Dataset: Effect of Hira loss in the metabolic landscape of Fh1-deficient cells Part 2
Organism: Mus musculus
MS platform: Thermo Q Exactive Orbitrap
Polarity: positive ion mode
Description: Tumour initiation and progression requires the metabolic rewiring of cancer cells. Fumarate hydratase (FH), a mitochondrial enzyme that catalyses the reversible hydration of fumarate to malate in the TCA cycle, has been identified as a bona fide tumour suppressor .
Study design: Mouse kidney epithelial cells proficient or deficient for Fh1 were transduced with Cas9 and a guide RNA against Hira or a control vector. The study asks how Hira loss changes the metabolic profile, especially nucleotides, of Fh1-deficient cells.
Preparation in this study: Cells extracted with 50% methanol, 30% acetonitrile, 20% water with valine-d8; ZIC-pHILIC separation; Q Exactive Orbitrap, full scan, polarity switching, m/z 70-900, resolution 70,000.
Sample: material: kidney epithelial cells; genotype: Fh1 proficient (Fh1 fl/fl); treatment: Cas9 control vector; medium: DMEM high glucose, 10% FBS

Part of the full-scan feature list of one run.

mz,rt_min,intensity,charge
72.081,5.90,1.2e7,-
261.144,5.92,3.1e6,1
356.218,5.95,2.0e6,1
83.060,5.99,2.9e6,1
159.113,6.05,1.7e6,-
118.086,6.07,1.3e8,1
72.081,6.07,1.6e7,-
119.090,6.07,7.8e6,1
130.086,6.07,1.6e6,1
171.113,6.09,1.1e7,-
126.136,6.13,3.8e7,1
170.092,6.13,1.9e7,-
170.092,6.20,2.3e7,1
80.131,6.20,6.6e6,1
72.081,6.22,9.1e6,-
124.087,6.22,1.9e6,1
117.074,6.22,1.5e6,1
244.094,6.26,2.5e6,1
173.092,6.26,1.8e6,1
116.071,6.28,7.1e7,-
70.065,6.30,1.5e6,-
124.087,6.32,1.7e6,-
104.071,6.34,2.3e6,-
116.071,6.39,2.6e8,-
70.065,6.47,5.6e6,-
83.060,6.47,3.5e6,-
116.074,6.49,1.9e6,-
116.075,6.51,2.7e6,-
131.081,6.53,1.4e6,-
116.071,6.55,5.2e8,1
70.065,6.55,7.1e6,1
157.097,6.55,2.6e6,-
116.063,6.60,1.6e6,-
117.074,6.62,3.0e7,1
327.158,6.62,5.0e6,-
116.105,6.62,1.5e6,-
116.065,6.64,2.4e6,-
116.078,6.66,1.6e6,-
116.056,6.72,1.8e6,-
116.083,6.72,1.7e6,-
146.081,7.01,1.6e6,1
122.081,7.18,2.7e6,-
333.169,7.31,1.8e6,-
122.081,7.35,6.5e6,1
104.071,7.37,3.8e6,-
128.071,7.37,2.0e6,1
212.118,7.37,1.6e6,-
239.139,7.43,3.8e6,-
102.128,7.43,2.3e6,1
212.095,7.45,1.4e8,1
171.113,7.45,1.1e7,-
234.077,7.45,1.0e7,-
194.084,7.45,5.8e6,1
190.107,7.45,2.1e6,-
83.060,7.52,2.6e6,-
102.128,7.54,1.6e6,-
162.112,7.56,5.7e7,1
137.079,7.56,3.0e6,-
123.044,7.62,9.3e6,1
104.071,7.62,2.9e6,-
147.044,7.64,5.5e6,1
119.049,7.64,4.6e6,1
182.081,7.66,1.7e8,1
165.054,7.66,3.4e7,1
136.076,7.66,3.3e7,-
223.107,7.66,2.0e6,-
166.058,7.72,3.2e6,-
116.071,7.79,2.1e7,1
146.117,7.79,1.2e7,1
118.086,7.79,6.1e6,-
132.102,7.79,3.9e6,-
104.071,7.79,2.7e6,-
83.060,7.79,2.6e6,-
166.086,7.79,1.6e6,-
160.133,7.79,1.5e6,-
137.079,7.83,2.6e6,1
167.048,8.02,1.6e6,1
448.051,8.19,2.0e6,-
340.047,8.21,2.6e6,-
336.053,8.21,1.6e6,-
713.066,8.23,1.8e7,1
711.069,8.23,1.5e7,1
717.060,8.23,7.8e6,1
709.072,8.23,7.1e6,-
499.057,8.23,3.7e6,-
446.053,8.23,3.4e6,-
338.050,8.23,2.9e6,-
501.054,8.23,2.9e6,-
444.056,8.23,2.8e6,-
497.060,8.23,2.7e6,-
707.075,8.23,1.9e6,1
552.060,8.23,1.5e6,-
183.086,8.29,4.9e6,1
205.068,8.35,1.7e7,1
239.139,8.38,3.2e6,1
171.113,8.42,1.0e7,-
166.053,8.42,4.7e6,1
175.108,8.48,1.3e7,1
117.066,8.59,1.2e7,-
104.071,8.63,5.4e6,-
